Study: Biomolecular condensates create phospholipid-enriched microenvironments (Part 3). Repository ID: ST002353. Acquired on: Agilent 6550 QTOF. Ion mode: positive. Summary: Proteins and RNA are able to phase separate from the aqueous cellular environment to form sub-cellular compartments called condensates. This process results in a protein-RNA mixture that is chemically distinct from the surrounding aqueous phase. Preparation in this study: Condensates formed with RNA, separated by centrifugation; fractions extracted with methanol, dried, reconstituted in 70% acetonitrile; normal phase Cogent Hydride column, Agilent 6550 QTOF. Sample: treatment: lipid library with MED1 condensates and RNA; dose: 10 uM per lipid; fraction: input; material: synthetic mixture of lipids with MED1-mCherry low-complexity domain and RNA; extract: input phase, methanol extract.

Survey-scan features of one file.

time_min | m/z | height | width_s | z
9.29 | 286.231 | 4.6e3 | 4 | -
9.31 | 461.359 | 3.1e4 | 68 | 1
9.35 | 505.472 | 4.3e4 | 11 | -
9.35 | 342.015 | 1.3e4 | 33 | -
9.36 | 291.269 | 2.9e4 | 18 | -
9.36 | 382.441 | 1.2e4 | 6 | -
9.38 | 412.282 | 4.6e4 | 49 | 1
9.38 | 354.012 | 3.2e4 | 7 | -
9.38 | 379.183 | 2.5e4 | 14 | -
9.38 | 532.302 | 1.4e4 | 5 | -
9.43 | 588.297 | 4.7e4 | 9 | -
9.43 | 838.407 | 2.4e4 | 4 | -
9.49 | 655.124 | 3.2e4 | 14 | -
9.54 | 306.192 | 4.2e4 | 11 | -
9.58 | 360.202 | 2.7e4 | 8 | -
9.59 | 326.378 | 3.0e4 | 9 | -
9.63 | 370.367 | 2.4e4 | 8 | -
9.63 | 130.050 | 2.2e4 | 9 | -
9.68 | 312.326 | 2.1e4 | 11 | -
9.68 | 346.019 | 1.5e4 | 7 | -
9.69 | 342.336 | 3.2e4 | 10 | -
9.69 | 209.190 | 1.4e4 | 12 | -
9.71 | 306.130 | 2.9e4 | 16 | -
9.71 | 331.055 | 1.7e4 | 7 | -
9.71 | 208.169 | 1.6e4 | 40 | -
9.71 | 60.062 | 1.2e4 | 10 | -
9.72 | 473.265 | 3.8e4 | 44 | 1
9.72 | 323.135 | 2.4e4 | 47 | -
9.72 | 260.166 | 1.7e4 | 38 | -
9.72 | 286.310 | 1.4e4 | 8 | -
9.72 | 309.044 | 1.4e4 | 8 | -
9.72 | 336.236 | 1.2e4 | 8 | -
9.72 | 385.308 | 1.1e4 | 8 | -
9.74 | 284.295 | 2.9e4 | 11 | -
9.74 | 411.286 | 1.6e4 | 36 | -
9.74 | 343.224 | 1.5e4 | 36 | -
9.74 | 343.260 | 1.5e4 | 8 | -
9.74 | 355.297 | 1.3e4 | 7 | -
9.74 | 383.327 | 1.3e4 | 6 | -
9.74 | 198.151 | 1.3e4 | 7 | -
9.74 | 367.223 | 1.1e4 | 6 | -
9.74 | 220.170 | 1.0e4 | 7 | -
9.76 | 203.067 | 4.5e4 | 9 | -
9.76 | 138.091 | 2.9e4 | 39 | -
9.76 | 235.170 | 1.6e4 | 37 | -
9.76 | 317.057 | 1.5e4 | 10 | -
9.76 | 721.507 | 1.4e4 | 36 | -
9.76 | 227.200 | 1.4e4 | 10 | -
9.76 | 327.266 | 1.2e4 | 9 | -
9.76 | 313.248 | 1.2e4 | 7 | -
9.76 | 399.322 | 1.1e4 | 6 | -
9.76 | 342.015 | 1.1e4 | 4 | -
9.78 | 314.304 | 2.1e4 | 7 | -
9.78 | 371.289 | 1.3e4 | 8 | -
9.78 | 241.216 | 1.2e4 | 8 | -
9.78 | 341.280 | 1.1e4 | 7 | -
9.78 | 315.228 | 9.8e3 | 4 | -
9.78 | 255.232 | 9.2e3 | 4 | -
9.78 | 385.262 | 9.1e3 | 4 | -
9.79 | 358.368 | 1.5e4 | 6 | -
9.79 | 252.241 | 1.4e4 | 10 | -
9.79 | 291.266 | 9.6e3 | 7 | -
9.81 | 330.071 | 3.5e4 | 16 | -
9.81 | 256.263 | 1.2e4 | 5 | -
9.81 | 427.282 | 9.4e3 | 4 | -
9.82 | 253.141 | 1.8e4 | 11 | -
9.82 | 267.213 | 1.2e4 | 30 | -
9.86 | 430.389 | 3.7e4 | 11 | 1
9.86 | 370.091 | 1.8e4 | 12 | -
9.86 | 411.046 | 1.0e4 | 6 | -
9.87 | 244.206 | 4.5e4 | 15 | 1
9.87 | 159.076 | 3.4e4 | 12 | -
9.87 | 247.093 | 2.8e4 | 11 | -
9.87 | 186.088 | 1.4e4 | 9 | -
9.87 | 258.279 | 1.4e4 | 11 | -
9.89 | 188.103 | 4.3e4 | 11 | -
9.89 | 246.109 | 2.6e4 | 10 | -
9.89 | 392.244 | 1.7e4 | 10 | -
9.91 | 275.136 | 2.3e4 | 10 | -
9.91 | 190.144 | 1.2e4 | 9 | -
9.91 | 143.081 | 1.0e4 | 11 | -
9.92 | 428.374 | 1.3e4 | 11 | -
9.94 | 121.051 | 1.3e4 | 20 | -
9.96 | 637.135 | 3.1e4 | 9 | -
9.96 | 191.104 | 1.8e4 | 32 | -
9.97 | 228.232 | 1.9e4 | 13 | -
9.97 | 651.142 | 1.1e4 | 5 | -
9.97 | 638.129 | 1.0e4 | 4 | -
9.97 | 562.098 | 9.9e3 | 4 | -
9.99 | 593.323 | 2.5e4 | 11 | 1
9.99 | 400.377 | 2.5e4 | 10 | -
9.99 | 220.174 | 2.0e4 | 19 | -
9.99 | 360.035 | 1.2e4 | 6 | -
9.99 | 241.216 | 1.1e4 | 20 | -
9.99 | 653.125 | 1.1e4 | 4 | -
9.99 | 315.228 | 1.1e4 | 15 | -
9.99 | 922.010 | 9.3e3 | 19 | -
9.99 | 258.242 | 7.9e3 | 4 | -
10.01 | 230.248 | 3.1e4 | 11 | -
10.01 | 345.068 | 1.8e4 | 13 | -
10.01 | 124.076 | 1.8e4 | 12 | -
10.01 | 302.305 | 1.5e4 | 8 | -
10.01 | 355.297 | 1.2e4 | 19 | -
10.01 | 343.259 | 1.2e4 | 20 | -
10.01 | 327.265 | 1.2e4 | 20 | -
10.01 | 399.322 | 9.9e3 | 18 | -
10.02 | 262.180 | 4.7e4 | 13 | 1
10.02 | 412.282 | 4.6e4 | 42 | 1
10.02 | 461.359 | 2.9e4 | 42 | 1
10.02 | 379.183 | 2.8e4 | 38 | -
10.02 | 219.138 | 1.8e4 | 37 | -
10.02 | 291.012 | 1.6e4 | 9 | -
10.02 | 209.154 | 1.5e4 | 35 | -
10.02 | 357.274 | 1.2e4 | 20 | -
10.02 | 474.269 | 1.1e4 | 20 | -
10.02 | 299.231 | 1.0e4 | 20 | -
10.02 | 254.175 | 1.0e4 | 10 | -
10.02 | 427.282 | 1.0e4 | 20 | -
10.02 | 224.209 | 9.8e3 | 20 | -
10.02 | 399.250 | 9.5e3 | 15 | -
10.04 | 214.180 | 3.2e4 | 12 | -
10.04 | 371.254 | 2.2e4 | 37 | -
10.04 | 202.216 | 1.9e4 | 12 | -
10.04 | 323.269 | 1.8e4 | 9 | -
10.04 | 197.154 | 1.7e4 | 38 | -
10.04 | 120.065 | 1.6e4 | 8 | -
10.04 | 199.169 | 1.2e4 | 17 | -
10.04 | 193.159 | 1.2e4 | 8 | -
10.04 | 346.311 | 1.0e4 | 6 | -
10.04 | 462.285 | 9.2e3 | 5 | -
10.06 | 288.290 | 3.6e4 | 9 | -
10.06 | 237.221 | 3.1e4 | 48 | -
10.06 | 137.096 | 2.3e4 | 11 | -
10.06 | 195.185 | 1.7e4 | 13 | -
10.06 | 149.023 | 1.6e4 | 39 | -
10.06 | 367.223 | 1.6e4 | 18 | -
10.06 | 371.289 | 1.3e4 | 21 | -
10.06 | 313.247 | 1.2e4 | 20 | -
10.06 | 344.212 | 1.1e4 | 9 | -
10.06 | 341.282 | 1.1e4 | 20 | -
10.07 | 312.190 | 2.8e4 | 44 | -
10.07 | 238.116 | 1.6e4 | 40 | -
10.07 | 349.018 | 9.8e3 | 16 | -
10.07 | 301.213 | 9.6e3 | 14 | -
10.07 | 200.200 | 9.1e3 | 8 | -
10.07 | 255.233 | 9.0e3 | 20 | -
10.07 | 239.162 | 8.8e3 | 20 | -
10.07 | 747.479 | 8.4e3 | 12 | -
10.07 | 344.115 | 8.1e3 | 8 | -
10.09 | 283.203 | 2.9e4 | 40 | -
10.09 | 226.152 | 2.8e4 | 44 | -
10.09 | 372.345 | 2.4e4 | 11 | -
10.09 | 226.179 | 2.3e4 | 12 | -
10.09 | 209.194 | 1.6e4 | 24 | -
10.09 | 317.057 | 1.5e4 | 20 | -
10.09 | 385.307 | 1.4e4 | 20 | -
10.09 | 558.256 | 1.2e4 | 6 | -
10.09 | 252.240 | 1.2e4 | 20 | -
10.09 | 413.337 | 9.4e3 | 18 | -
10.11 | 404.244 | 3.7e4 | 10 | 1
10.11 | 371.048 | 2.5e4 | 8 | -
10.11 | 162.112 | 1.8e4 | 10 | -
10.11 | 185.056 | 1.2e4 | 7 | -
10.11 | 438.198 | 9.1e3 | 6 | -
10.11 | 153.091 | 8.5e3 | 8 | -
10.12 | 155.081 | 4.0e4 | 10 | -
10.12 | 319.167 | 1.5e4 | 14 | -
10.12 | 198.128 | 1.2e4 | 7 | -
10.12 | 312.225 | 9.5e3 | 11 | -
10.14 | 291.130 | 2.0e4 | 10 | -
10.14 | 249.221 | 1.1e4 | 21 | -
10.14 | 219.101 | 1.1e4 | 7 | -
10.14 | 331.100 | 1.0e4 | 14 | -
10.15 | 309.253 | 4.4e4 | 10 | -
10.15 | 227.206 | 1.6e4 | 9 | -
10.15 | 528.266 | 1.4e4 | 8 | -
10.15 | 715.489 | 1.0e4 | 19 | -
10.15 | 342.015 | 1.0e4 | 15 | -
10.17 | 282.207 | 3.6e4 | 11 | -
10.17 | 302.197 | 2.6e4 | 44 | -
10.17 | 554.393 | 2.3e4 | 8 | -
10.17 | 222.117 | 1.9e4 | 39 | -
10.17 | 209.119 | 1.9e4 | 40 | -
10.17 | 285.216 | 1.0e4 | 18 | -
10.17 | 291.265 | 1.0e4 | 20 | -
10.17 | 269.248 | 9.4e3 | 20 | -
10.17 | 482.308 | 9.0e3 | 5 | -
10.19 | 257.933 | 3.4e4 | 20 | -
10.19 | 181.170 | 2.4e4 | 13 | -
10.19 | 374.255 | 2.1e4 | 10 | -
10.19 | 224.129 | 1.4e4 | 37 | -
10.19 | 161.096 | 1.1e4 | 20 | -
10.19 | 420.332 | 8.1e3 | 6 | -
10.21 | 213.194 | 2.4e4 | 8 | -
10.21 | 211.180 | 2.2e4 | 11 | -
10.21 | 574.317 | 2.1e4 | 9 | -
10.21 | 212.119 | 1.1e4 | 6 | -
10.21 | 810.413 | 1.1e4 | 6 | -
10.21 | 253.142 | 1.1e4 | 8 | -
10.22 | 309.216 | 2.5e4 | 12 | -
10.22 | 316.214 | 8.0e3 | 5 | -
10.24 | 246.243 | 1.7e4 | 7 | -
10.24 | 338.234 | 1.2e4 | 5 | -
10.26 | 313.192 | 3.3e4 | 8 | -
10.26 | 167.154 | 3.0e4 | 10 | -
10.26 | 331.054 | 2.2e4 | 12 | -
10.27 | 316.083 | 2.5e4 | 10 | -
10.27 | 402.213 | 1.7e4 | 7 | -
10.29 | 418.259 | 3.1e4 | 7 | -
10.29 | 199.178 | 1.5e4 | 5 | -
10.29 | 825.088 | 1.4e4 | 7 | -
10.34 | 182.190 | 2.3e4 | 7 | -
10.34 | 153.138 | 2.0e4 | 18 | -
10.34 | 281.221 | 1.9e4 | 5 | -
10.37 | 317.067 | 3.9e4 | 7 | -
10.37 | 629.132 | 3.3e4 | 5 | -
10.39 | 185.165 | 2.6e4 | 11 | -
10.40 | 327.207 | 3.1e4 | 9 | -
10.42 | 371.075 | 2.4e4 | 16 | -
10.47 | 222.149 | 3.1e4 | 12 | -
10.47 | 266.222 | 3.1e4 | 5 | -
10.47 | 143.082 | 2.4e4 | 15 | -
10.49 | 171.149 | 3.7e4 | 6 | -
10.49 | 254.223 | 2.7e4 | 6 | -
10.49 | 222.115 | 2.5e4 | 6 | -
10.50 | 116.107 | 1.9e4 | 4 | -
10.52 | 240.206 | 3.2e4 | 6 | -
10.52 | 384.253 | 3.2e4 | 8 | -
10.52 | 196.134 | 3.2e4 | 4 | -
10.52 | 157.133 | 2.5e4 | 5 | -
10.52 | 370.243 | 2.0e4 | 5 | -
10.54 | 300.218 | 2.4e4 | 4 | -
10.55 | 111.091 | 4.3e4 | 6 | -
10.55 | 104.070 | 4.2e4 | 9 | -
10.55 | 212.176 | 3.5e4 | 6 | -
10.55 | 1113.471 | 2.9e4 | 4 | -
10.55 | 102.127 | 2.6e4 | 4 | -
10.55 | 412.281 | 2.0e4 | 7 | -
10.55 | 176.139 | 1.6e4 | 5 | -
10.57 | 172.133 | 3.1e4 | 7 | -
10.57 | 115.123 | 2.8e4 | 5 | -
10.57 | 379.183 | 2.4e4 | 6 | -
10.57 | 473.264 | 1.4e4 | 4 | -
10.59 | 198.160 | 4.7e4 | 7 | -
10.59 | 741.233 | 4.5e4 | 5 | -
10.59 | 367.094 | 3.7e4 | 5 | -
10.59 | 452.119 | 3.7e4 | 6 | -
10.62 | 937.206 | 4.6e4 | 7 | -
10.62 | 681.188 | 3.6e4 | 4 | -
10.62 | 645.116 | 3.4e4 | 5 | -
10.63 | 661.082 | 4.0e4 | 7 | -
10.67 | 599.390 | 4.0e4 | 4 | -
10.77 | 371.075 | 3.3e4 | 15 | -
11.02 | 202.180 | 1.7e4 | 17 | -
11.03 | 585.375 | 3.0e4 | 9 | -
11.03 | 434.781 | 2.3e4 | 6 | -
11.16 | 279.206 | 1.9e4 | 12 | -
11.20 | 176.139 | 2.1e4 | 40 | -
11.20 | 570.360 | 2.1e4 | 15 | 2
11.21 | 201.087 | 1.7e4 | 153 | -
11.23 | 178.106 | 1.8e4 | 6 | -
11.25 | 526.362 | 2.5e4 | 21 | 2
11.26 | 60.044 | 1.5e4 | 165 | -
11.28 | 131.081 | 1.2e4 | 8 | -
11.36 | 191.103 | 4.1e4 | 11 | -
11.41 | 592.373 | 2.6e4 | 16 | 2
11.49 | 136.097 | 1.7e4 | 9 | -
11.49 | 379.183 | 1.1e4 | 32 | -
11.51 | 276.217 | 2.6e4 | 18 | -
11.53 | 234.098 | 1.7e4 | 7 | -
11.56 | 473.265 | 1.7e4 | 151 | -
11.58 | 353.235 | 1.2e4 | 24 | -
11.59 | 291.266 | 1.0e4 | 9 | -
11.63 | 614.386 | 2.8e4 | 15 | 2
11.69 | 258.170 | 1.2e4 | 7 | -
11.71 | 485.359 | 2.4e4 | 12 | -
11.78 | 184.073 | 3.9e4 | 10 | -
11.78 | 684.235 | 1.2e4 | 6 | -
11.84 | 278.193 | 2.1e4 | 66 | -
11.86 | 636.399 | 2.2e4 | 18 | 2
11.88 | 915.227 | 9.6e3 | 7 | -
12.01 | 366.170 | 4.3e4 | 145 | 1
12.01 | 412.281 | 2.2e4 | 148 | -
12.03 | 173.092 | 3.8e4 | 140 | -
12.03 | 658.412 | 2.1e4 | 17 | 2
12.03 | 190.091 | 1.3e4 | 49 | -
12.04 | 367.094 | 3.4e4 | 136 | -
12.04 | 102.055 | 2.8e4 | 11 | -
12.04 | 159.076 | 2.1e4 | 14 | -
12.04 | 247.140 | 1.0e4 | 7 | -
12.04 | 227.200 | 8.4e3 | 9 | -
12.06 | 247.167 | 2.0e4 | 39 | -
12.09 | 379.183 | 1.4e4 | 51 | -
12.12 | 343.111 | 1.8e4 | 151 | -
12.17 | 186.087 | 2.1e4 | 16 | -
12.17 | 399.071 | 1.1e4 | 19 | -
12.21 | 371.253 | 1.8e4 | 102 | -
12.21 | 209.190 | 1.0e4 | 29 | -
12.21 | 241.216 | 9.5e3 | 15 | -
12.22 | 680.426 | 1.7e4 | 17 | 2
12.22 | 461.359 | 1.4e4 | 140 | -
12.47 | 702.439 | 1.3e4 | 12 | -
12.47 | 353.235 | 1.3e4 | 90 | -
12.50 | 309.206 | 9.7e3 | 9 | -
12.52 | 336.236 | 1.2e4 | 81 | -
12.54 | 283.202 | 3.4e4 | 200 | -
12.54 | 241.216 | 8.7e3 | 5 | -
12.55 | 209.190 | 1.0e4 | 12 | -
12.57 | 922.010 | 1.0e4 | 50 | -
12.65 | 384.257 | 3.0e4 | 179 | -
12.65 | 279.206 | 1.7e4 | 142 | -
12.67 | 291.266 | 1.1e4 | 98 | -
12.70 | 278.192 | 1.8e4 | 117 | -
12.77 | 420.332 | 1.1e4 | 53 | -
12.90 | 209.190 | 9.5e3 | 10 | -
12.93 | 138.091 | 1.3e4 | 117 | -
13.02 | 209.154 | 1.1e4 | 84 | -
13.10 | 209.190 | 1.0e4 | 8 | -
13.13 | 263.236 | 1.3e4 | 104 | -
13.17 | 269.139 | 1.0e4 | 13 | -
13.31 | 190.091 | 1.1e4 | 41 | -
13.43 | 233.114 | 1.3e4 | 146 | -
13.53 | 161.096 | 1.4e4 | 105 | -
13.55 | 252.240 | 1.2e4 | 104 | -
13.78 | 235.171 | 1.6e4 | 182 | -
13.88 | 203.105 | 2.4e4 | 318 | -
13.93 | 279.160 | 1.6e4 | 162 | -
14.04 | 370.045 | 2.1e4 | 21 | -
14.24 | 143.081 | 2.3e4 | 216 | -
14.29 | 279.160 | 1.5e4 | 10 | -
14.41 | 371.075 | 3.6e4 | 238 | -
14.42 | 235.170 | 1.5e4 | 9 | -
14.54 | 261.108 | 2.2e4 | 240 | -
14.72 | 147.113 | 2.2e4 | 15 | -
14.72 | 129.066 | 1.6e4 | 11 | -
14.80 | 362.084 | 2.9e4 | 10 | -
14.80 | 235.170 | 1.5e4 | 8 | -
15.38 | 235.170 | 1.7e4 | 11 | -
15.42 | 306.130 | 2.8e4 | 215 | -
15.45 | 310.122 | 3.3e4 | 186 | -
15.68 | 238.116 | 2.8e4 | 276 | -
15.73 | 235.169 | 1.8e4 | 24 | -
15.78 | 279.160 | 1.6e4 | 28 | -
15.80 | 131.081 | 2.8e4 | 166 | -
15.86 | 119.082 | 2.8e4 | 14 | -
15.86 | 296.106 | 1.6e4 | 17 | -
16.09 | 120.102 | 2.1e4 | 26 | -
16.32 | 629.153 | 3.4e4 | 48 | 1
16.41 | 943.225 | 7.5e3 | 12 | -
16.44 | 327.209 | 9.5e3 | 93 | -
16.46 | 173.091 | 8.1e3 | 15 | -
16.47 | 427.281 | 6.8e3 | 5 | -
16.54 | 291.264 | 7.1e3 | 8 | -
16.56 | 366.170 | 2.4e4 | 38 | -
16.66 | 185.164 | 2.0e4 | 39 | -
16.66 | 332.103 | 1.2e4 | 43 | -
16.74 | 407.073 | 1.1e4 | 39 | -
16.75 | 651.135 | 2.5e4 | 64 | -
16.77 | 173.091 | 7.8e3 | 80 | -
16.82 | 313.194 | 5.3e3 | 8 | -
16.84 | 412.281 | 1.3e4 | 50 | -
16.87 | 328.112 | 1.6e4 | 53 | -
16.89 | 368.255 | 3.8e4 | 208 | -
16.89 | 379.182 | 1.1e4 | 34 | -
16.89 | 327.258 | 7.1e3 | 14 | -
16.89 | 965.207 | 4.5e3 | 20 | -
16.90 | 652.138 | 6.5e3 | 51 | -
16.92 | 413.270 | 5.3e3 | 132 | -
16.92 | 341.200 | 4.8e3 | 8 | -
16.94 | 227.160 | 6.9e3 | 60 | -
16.94 | 674.119 | 5.6e3 | 131 | -
16.94 | 313.273 | 4.0e3 | 16 | -
16.94 | 131.082 | 3.9e3 | 19 | -
16.95 | 269.174 | 5.7e3 | 27 | -
16.97 | 376.211 | 5.5e3 | 40 | -
16.99 | 371.252 | 2.1e4 | 74 | -
16.99 | 427.282 | 8.3e3 | 53 | -
16.99 | 339.225 | 4.3e3 | 35 | -
16.99 | 308.280 | 3.1e3 | 45 | -
17.00 | 309.041 | 1.0e4 | 62 | -
17.00 | 391.284 | 4.4e3 | 120 | -
17.00 | 273.219 | 3.1e3 | 9 | -
17.02 | 1009.171 | 4.7e3 | 27 | -
17.02 | 287.231 | 3.7e3 | 37 | -
17.02 | 238.142 | 3.4e3 | 9 | -
17.04 | 119.085 | 8.9e3 | 45 | -
17.04 | 297.278 | 3.3e3 | 49 | -
17.04 | 191.107 | 3.0e3 | 33 | -
17.05 | 313.199 | 5.2e3 | 18 | -
17.05 | 219.103 | 3.0e3 | 40 | -
17.05 | 211.132 | 2.7e3 | 18 | -
17.07 | 665.150 | 5.5e3 | 127 | -
17.07 | 313.984 | 3.3e3 | 28 | -
17.07 | 275.236 | 2.5e3 | 8 | -
17.09 | 673.117 | 2.1e4 | 166 | -
17.09 | 335.181 | 9.0e3 | 44 | -
17.09 | 289.248 | 4.2e3 | 26 | -
17.09 | 253.107 | 3.0e3 | 8 | -
17.09 | 153.090 | 2.8e3 | 41 | -
17.09 | 675.467 | 2.3e3 | 19 | -
